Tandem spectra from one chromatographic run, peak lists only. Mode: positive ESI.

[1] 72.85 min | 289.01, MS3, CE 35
# Peak m/z,RelativeIntensity
145.017,10000

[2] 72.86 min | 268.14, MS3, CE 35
# Peak m/z,RelativeIntensity
212.104,10000

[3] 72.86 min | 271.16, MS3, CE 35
# Peak m/z,RelativeIntensity
106.973,658
127.082,1521
167.112,850
197.009,977
207.338,4700
209.120,2612
217.383,1371
223.306,1412
228.626,753
235.220,3267
242.979,538
253.142,10000

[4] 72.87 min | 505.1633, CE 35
# Peak m/z,RelativeIntensity
253.030,9023
254.173,10000
317.911,583
358.349,762
361.024,1156
368.079,415
442.168,455
486.541,428
488.431,622

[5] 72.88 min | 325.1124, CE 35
# Peak m/z,RelativeIntensity
127.044,462
144.923,801
162.854,1294
217.064,668
247.003,661
252.998,1145
258.711,953
268.158,7280
269.139,6206
271.140,1548
288.224,1322
288.930,10000
307.181,2554

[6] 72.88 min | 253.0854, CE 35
# Peak m/z,RelativeIntensity
94.918,454
129.075,713
130.169,627
151.013,10000
151.874,8042
152.926,3875
159.144,419
169.149,581
170.222,793
172.157,560
179.986,653
183.014,597
184.913,1042
185.991,614
196.781,482
219.112,862
225.942,1128
237.168,696
238.980,4895
240.077,1097

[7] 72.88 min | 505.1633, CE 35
# Peak m/z,RelativeIntensity
217.126,4075
255.159,10000
271.016,822
341.187,2246
388.212,3618
442.854,604
446.920,2751

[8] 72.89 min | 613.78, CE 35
# Peak m/z,RelativeIntensity
249.188,599
253.041,4050
278.192,909
283.169,597
315.109,598
315.824,3296
341.337,4194
349.406,991
361.123,10000
366.275,1046
381.051,594
400.322,659
434.958,1292
443.319,1619
445.416,1254
451.150,3430
463.767,3333
466.443,782
467.407,1237
479.095,754
486.481,3406
488.301,594
493.503,2510
513.312,1715
514.192,1155
523.366,860
550.249,931
551.874,598
553.501,994
554.468,5303
555.197,2742
556.112,1975
565.935,1592
567.543,4402
577.443,721
596.190,9927

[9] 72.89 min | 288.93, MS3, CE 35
# Peak m/z,RelativeIntensity
176.948,3555
198.939,2499
219.152,2258
253.145,2798
259.191,1860
261.347,1586
271.324,10000

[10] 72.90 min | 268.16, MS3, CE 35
# Peak m/z,RelativeIntensity
212.108,10000
252.057,1093

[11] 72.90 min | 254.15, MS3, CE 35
# Peak m/z,RelativeIntensity
107.200,2698
130.174,1553
146.129,1569
151.067,6108
151.954,9521
157.904,646
170.015,2281
208.197,4277
226.186,4495
239.044,2856
254.152,10000

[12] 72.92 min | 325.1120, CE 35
# Peak m/z,RelativeIntensity
144.906,438
162.924,1138
212.089,456
258.207,478
258.941,851
268.124,8657
269.247,6230
270.895,1578
288.890,10000
307.199,2009

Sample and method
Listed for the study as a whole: food metagenome, blank sample
Instrument: LTQ-FT (Thermo Fisher Scientific)
Sample: food: Honey; organism: food metagenome
Study: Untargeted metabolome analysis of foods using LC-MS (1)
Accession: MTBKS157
